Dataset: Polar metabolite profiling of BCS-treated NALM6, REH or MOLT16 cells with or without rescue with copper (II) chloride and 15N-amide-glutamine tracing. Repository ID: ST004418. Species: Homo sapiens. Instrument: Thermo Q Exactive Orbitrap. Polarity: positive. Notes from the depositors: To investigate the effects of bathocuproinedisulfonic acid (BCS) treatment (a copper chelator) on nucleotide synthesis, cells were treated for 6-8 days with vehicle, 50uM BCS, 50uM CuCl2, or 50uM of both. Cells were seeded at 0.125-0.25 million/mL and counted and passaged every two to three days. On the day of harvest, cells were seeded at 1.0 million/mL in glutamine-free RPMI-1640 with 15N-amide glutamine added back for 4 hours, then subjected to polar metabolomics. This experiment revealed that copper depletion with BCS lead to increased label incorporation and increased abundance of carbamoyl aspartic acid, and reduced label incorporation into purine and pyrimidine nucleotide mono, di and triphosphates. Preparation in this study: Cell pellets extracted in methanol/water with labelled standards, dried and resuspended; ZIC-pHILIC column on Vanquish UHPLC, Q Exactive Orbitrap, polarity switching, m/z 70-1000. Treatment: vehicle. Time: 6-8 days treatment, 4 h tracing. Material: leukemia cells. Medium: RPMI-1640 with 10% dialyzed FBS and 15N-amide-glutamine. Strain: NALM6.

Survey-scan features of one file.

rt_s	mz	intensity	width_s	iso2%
483	327.102	8.1e4	19	-
483	282.057	6.2e4	15	-
483	332.096	5.9e4	6	-
484	122.084	5.2e5	12	-
484	245.126	3.0e5	16	-
484	261.107	1.2e5	53	-
484	221.077	1.1e5	49	-
484	360.091	6.1e4	25	-
484	117.068	6.0e4	15	-
484	597.971	5.9e4	12	-
486	244.128	9.6e4	15	-
486	117.018	6.4e4	44	-
487	348.091	3.2e5	24	-
487	259.092	2.1e5	16	-
487	370.073	1.7e5	18	-
487	347.106	1.5e5	25	-
487	154.044	9.3e4	9	-
487	386.048	8.7e4	12	-
487	329.060	6.8e4	10	-
487	121.069	6.4e4	25	-
488	149.027	6.6e5	15	-
488	810.129	4.3e5	16	32
488	247.128	3.9e5	13	-
488	143.034	2.5e5	13	-
488	245.076	1.8e5	43	-
488	203.055	1.3e5	13	-
488	224.076	9.2e4	16	-
488	188.035	7.3e4	9	-
488	832.112	7.0e4	10	-
490	384.091	1.7e5	18	-
490	188.056	1.4e5	50	-
490	74.024	9.7e4	16	-
490	278.026	9.0e4	13	-
490	130.159	8.7e4	74	-
490	301.102	8.5e4	19	-
490	288.083	7.3e4	7	-
490	426.986	6.1e4	7	-
490	155.107	6.0e4	12	-
491	256.045	6.5e5	24	-
491	232.081	4.1e5	40	-
491	307.039	2.2e5	10	-
491	287.086	9.7e4	33	-
491	167.053	8.8e4	12	-
491	270.147	7.6e4	50	-
491	284.294	6.8e4	44	-
493	230.065	4.7e5	18	-
493	243.047	3.3e5	15	-
493	375.081	3.0e5	10	-
493	209.003	1.7e5	24	-
493	229.062	1.2e5	9	-
493	181.058	1.2e5	7	-
493	229.199	1.0e5	74	-
493	281.042	8.4e4	7	-
493	290.268	7.4e4	43	-
493	241.022	6.9e4	6	-
494	121.040	6.2e5	13	-
494	123.055	4.0e5	16	-
494	204.064	3.2e5	10	-
494	149.035	2.4e5	13	-
494	204.086	2.2e5	22	-
494	123.040	1.5e5	55	-
494	360.211	1.4e5	15	-
494	109.040	1.3e5	15	-
494	215.055	1.1e5	40	-
494	178.159	9.8e4	71	-
494	188.140	8.5e4	25	-
494	186.076	7.5e4	46	-
496	235.092	5.4e5	15	-
496	354.082	4.5e5	24	-
496	248.076	3.7e5	44	-
496	359.038	3.5e5	19	-
496	186.053	1.5e5	12	-
496	221.065	1.4e5	13	-
496	290.099	1.3e5	15	-
496	280.114	1.2e5	25	-
496	361.206	1.1e5	15	-
496	264.107	1.0e5	41	-
496	353.086	9.4e4	19	-
496	330.080	8.7e4	49	-
496	358.041	8.6e4	13	-
496	251.095	7.9e4	72	-
496	393.101	7.6e4	10	-
497	260.075	3.5e5	58	-
497	347.087	3.2e5	10	-
497	245.112	1.1e5	30	-
497	375.101	9.5e4	31	-
497	353.025	9.3e4	13	-
497	356.098	8.8e4	12	-
497	346.091	8.7e4	7	-
497	185.045	8.2e4	24	-
497	211.019	8.0e4	9	-
497	306.013	7.8e4	10	-
497	262.102	7.7e4	12	-
499	130.050	7.1e5	31	-
499	269.039	7.0e5	12	-
499	168.077	2.0e5	16	-
499	173.021	1.8e5	10	-
499	227.102	1.7e5	30	-
499	177.088	1.3e5	13	-
499	98.984	1.2e5	13	-
499	249.107	1.2e5	39	-
499	229.957	1.0e5	10	-
499	300.069	9.9e4	37	-
499	641.007	7.8e4	6	-
499	197.056	6.4e4	12	-
499	291.021	5.9e4	9	-
500	331.043	5.9e5	15	-
500	305.000	3.3e5	13	-
500	294.081	3.1e5	46	-
500	333.059	2.5e5	10	-
500	300.993	2.1e5	13	-
500	330.046	1.8e5	13	-
500	236.150	1.6e5	13	-
500	438.099	1.3e5	10	-
500	347.003	1.1e5	9	-
500	500.105	9.7e4	9	-
500	472.239	8.9e4	9	-
500	407.020	8.6e4	15	-
500	631.064	8.4e4	7	-
500	734.566	7.4e4	10	-
500	196.061	6.6e4	12	-
500	75.100	6.5e4	52	-
502	326.087	6.9e5	13	-
502	250.091	6.8e5	87	-
502	173.056	4.9e5	46	-
502	214.071	3.5e5	18	-
502	143.045	2.8e5	15	-
502	472.109	2.3e5	10	-
502	302.051	2.2e5	10	-
502	325.091	2.2e5	10	-
502	234.097	2.1e5	44	-
502	328.102	1.9e5	9	-
502	244.081	1.4e5	28	-
502	347.016	1.0e5	12	-
502	603.072	1.0e5	7	-
502	322.007	9.7e4	12	-
502	211.947	8.9e4	10	-
502	181.061	7.7e4	6	-
502	293.037	7.1e4	9	-
502	276.002	6.2e4	7	-
503	190.071	4.6e5	24	-
503	234.060	3.6e5	24	-
503	666.130	3.5e5	13	-
503	293.097	2.9e5	27	-
503	276.070	2.5e5	38	-
503	297.096	2.3e5	10	-
503	319.020	2.2e5	24	-
503	251.087	1.8e5	25	-
503	272.087	1.6e5	13	-
503	325.029	1.5e5	13	-
503	249.060	1.4e5	15	-
503	332.074	1.1e5	15	-
503	231.050	1.0e5	19	-
503	232.092	9.1e4	37	-
503	336.022	8.4e4	21	-
503	332.062	8.3e4	9	-
503	308.096	8.3e4	65	-
503	530.050	8.0e4	6	-
503	344.993	7.1e4	10	-
503	374.154	6.5e4	7	-
503	291.117	6.3e4	33	-
505	208.082	3.2e5	27	-
505	315.080	2.1e5	15	-
505	280.102	1.3e5	47	-
505	247.139	1.3e5	15	-
505	305.097	1.2e5	40	-
505	262.999	9.5e4	18	-
505	192.043	8.2e4	12	-
505	399.086	7.0e4	7	-
505	258.044	6.7e4	6	-
505	181.009	6.5e4	7	-
505	362.107	6.3e4	31	-
505	167.082	6.1e4	13	-
506	206.102	1.4e5	31	-
506	194.118	1.1e5	111	-
506	392.117	1.0e5	24	-
506	178.123	8.4e4	22	-
506	269.076	7.5e4	25	-
508	322.105	1.9e5	13	-
508	200.017	9.4e4	44	-
508	277.102	9.0e4	32	-
509	195.061	3.5e5	41	-
509	278.032	3.4e5	15	-
509	397.072	2.7e5	15	-
509	160.024	2.6e5	41	-
509	234.076	2.4e5	75	-
509	178.035	1.7e5	56	-
509	271.042	1.5e5	22	-
509	216.086	1.3e5	35	-
509	357.080	1.3e5	21	-
509	265.054	9.3e4	9	-
509	230.006	6.2e4	9	-
511	158.154	5.9e5	31	-
511	318.024	3.5e5	12	-
511	261.071	2.4e5	15	-
511	140.034	1.9e5	21	-
511	270.060	1.4e5	12	-
511	230.113	1.4e5	15	-
511	359.057	1.3e5	24	-
511	349.075	1.2e5	13	-
511	277.128	1.2e5	13	-
511	312.036	1.0e5	7	-
511	153.066	9.1e4	19	-
511	482.094	6.4e4	6	-
512	165.087	6.6e5	21	-
512	257.076	6.5e5	15	-
512	166.071	5.4e5	30	-
512	288.070	4.7e5	13	-
512	313.032	3.7e5	12	-
512	308.077	3.7e5	12	-
512	252.071	2.6e5	40	-
512	262.091	2.5e5	80	-
512	147.040	2.5e5	12	-
512	304.065	2.3e5	19	-
512	204.050	2.1e5	21	-
512	372.139	1.8e5	22	-
512	320.096	1.3e5	31	-
512	307.080	1.2e5	7	-
512	244.042	1.1e5	12	-
512	186.040	1.1e5	16	-
512	229.043	9.2e4	18	-
512	196.074	8.6e4	15	-
512	319.112	8.1e4	25	-
512	334.075	7.8e4	9	-
512	371.057	7.2e4	6	-
514	337.030	7.1e5	12	-
514	214.032	6.9e5	18	-
514	291.051	5.5e5	12	-
514	150.076	5.0e5	24	-
514	318.080	4.3e5	15	-
514	341.027	3.6e5	9	-
514	263.086	3.6e5	15	-
514	336.072	3.3e5	10	-
514	319.045	3.0e5	10	-
514	314.083	2.2e5	10	-
514	401.212	2.0e5	22	-
514	264.070	2.0e5	15	-
514	414.049	1.7e5	9	-
514	386.048	1.5e5	12	-
514	290.054	1.5e5	9	-
514	337.075	1.5e5	25	-
514	343.042	1.2e5	27	-
514	201.051	1.2e5	30	-
514	357.072	1.1e5	10	-
514	248.016	1.0e5	12	-
514	319.076	9.8e4	7	-
514	429.062	8.5e4	12	-
514	163.072	8.4e4	16	-
514	183.076	7.9e4	6	-
514	265.102	7.7e4	25	-
514	344.057	6.9e4	9	-
515	469.038	7.0e5	9	-
515	464.083	6.4e5	9	-
515	162.040	4.2e5	73	-
515	291.067	3.0e5	12	-
515	357.059	2.7e5	10	-
515	345.041	2.4e5	15	-
515	203.053	2.2e5	7	-
515	407.080	2.2e5	16	-
515	401.068	2.1e5	16	-
515	463.087	1.9e5	7	-
515	468.042	1.7e5	7	-
515	191.103	1.7e5	12	-
515	200.056	1.4e5	47	-
515	301.035	1.4e5	6	-
515	382.077	1.4e5	12	-
515	352.066	1.4e5	6	-
515	357.022	1.4e5	10	-
515	233.026	1.3e5	6	-
515	102.128	1.1e5	30	-
515	447.056	1.1e5	6	-
515	273.057	9.9e4	15	-
515	338.087	8.3e4	7	-
515	318.049	8.2e4	7	-
515	379.012	7.3e4	9	-
515	303.068	6.7e4	6	-
515	185.045	6.6e4	9	-
517	210.061	7.0e5	15	-
517	209.077	6.3e5	25	-
517	238.092	5.9e5	15	-
517	364.067	5.4e5	9	-
517	369.021	5.1e5	9	-
517	142.050	4.5e5	18	-
517	246.060	3.9e5	15	-
517	88.039	3.6e5	13	-
517	266.086	3.2e5	28	-
517	201.087	3.0e5	19	-
517	231.097	2.8e5	19	-
517	347.040	2.8e5	9	-
517	352.103	2.8e5	10	-
517	175.072	2.7e5	13	-
517	261.060	2.7e5	18	-
517	144.029	2.3e5	24	-
517	176.056	2.1e5	22	-
517	387.032	2.0e5	9	-
517	301.052	1.9e5	21	-
517	189.051	1.8e5	16	-
517	180.051	1.5e5	6	-
517	346.056	1.4e5	10	-
517	363.071	1.4e5	10	-
517	419.004	1.3e5	10	-
517	284.096	1.2e5	24	-
517	316.062	1.2e5	37	-
517	111.008	1.1e5	13	-
517	274.053	1.1e5	15	-
517	201.040	1.0e5	9	-
517	268.042	9.5e4	6	-
517	406.132	9.3e4	31	-
517	377.068	9.3e4	10	-
517	338.340	9.2e4	25	-
517	145.050	8.4e4	32	-
517	222.061	8.0e4	13	-
517	414.004	7.9e4	13	-
517	227.066	7.6e4	9	-
517	282.081	7.4e4	16	-
517	219.057	7.2e4	49	-
517	173.045	6.2e4	9	-
518	146.045	5.7e5	16	-
518	319.063	4.5e5	40	-
518	347.057	3.8e5	13	-
518	274.091	3.8e5	15	-
518	179.074	3.1e5	10	-
518	184.024	3.0e5	12	-
518	118.050	2.8e5	16	-
518	133.073	2.6e5	10	-
518	239.139	2.6e5	64	-
518	128.034	2.2e5	34	-
518	157.013	2.2e5	12	-
518	129.018	1.9e5	12	-
518	344.040	1.7e5	7	-
518	154.050	1.7e5	21	-
518	79.229	1.6e5	12	-
518	354.101	1.6e5	16	-
518	410.072	1.3e5	15	-
518	368.025	1.3e5	7	-
518	396.111	1.2e5	12	-
518	113.023	1.2e5	21	-
518	124.039	1.2e5	38	-
518	139.003	1.2e5	7	-
518	182.045	1.1e5	27	-
518	228.050	1.1e5	27	-
518	227.055	1.0e5	13	-
518	378.101	8.6e4	41	-
518	120.070	8.5e4	6	-
518	331.063	7.6e4	9	-
518	158.165	6.9e4	31	-
518	361.075	6.1e4	12	-
520	446.052	7.1e5	12	-
520	342.042	5.7e5	12	-
520	177.044	4.6e5	13	-
520	179.041	4.5e5	13	-
520	707.071	4.5e5	12	-
520	132.060	4.2e5	9	-
520	275.075	4.2e5	38	-
520	391.052	4.0e5	12	-
520	393.049	3.9e5	12	-
520	497.059	3.8e5	9	-
520	285.046	3.7e5	12	-
520	174.998	3.6e5	12	-
520	366.130	3.1e5	10	-
520	375.197	2.8e5	13	-
520	287.043	2.6e5	10	-
520	283.048	2.2e5	12	-
520	84.044	2.1e5	34	-
520	395.045	2.1e5	15	-
520	552.060	2.0e5	10	-
520	342.101	2.0e5	12	-
520	375.090	1.8e5	16	-
520	236.998	1.7e5	13	-
520	207.061	1.7e5	21	-
520	194.085	1.5e5	68	-
520	181.038	1.4e5	10	-
520	79.007	1.4e5	12	-
520	213.048	1.4e5	27	-
520	79.451	1.4e5	9	-
520	332.145	1.3e5	12	-
520	327.102	1.2e5	6	-
520	658.064	1.1e5	9	-
520	349.123	1.1e5	9	-
520	324.091	1.0e5	30	-
520	216.069	1.0e5	21	-
520	79.673	8.5e4	7	-
520	230.046	8.5e4	9	-
521	78.067	6.2e5	12	-
521	448.049	4.9e5	12	-
521	499.056	4.7e5	10	-
521	501.053	3.5e5	10	-
521	310.112	3.2e5	12	-
521	442.058	2.8e5	12	-
521	332.094	2.4e5	13	-
521	450.047	2.0e5	9	-
521	389.055	1.9e5	10	-
521	124.073	1.8e5	13	-
521	503.051	1.8e5	9	-
521	495.063	1.6e5	7	-
521	189.124	1.4e5	10	-
521	311.108	1.3e5	10	-
521	153.091	9.0e4	15	-
521	131.034	7.6e4	13	-
522	411.119	6.9e5	7	-
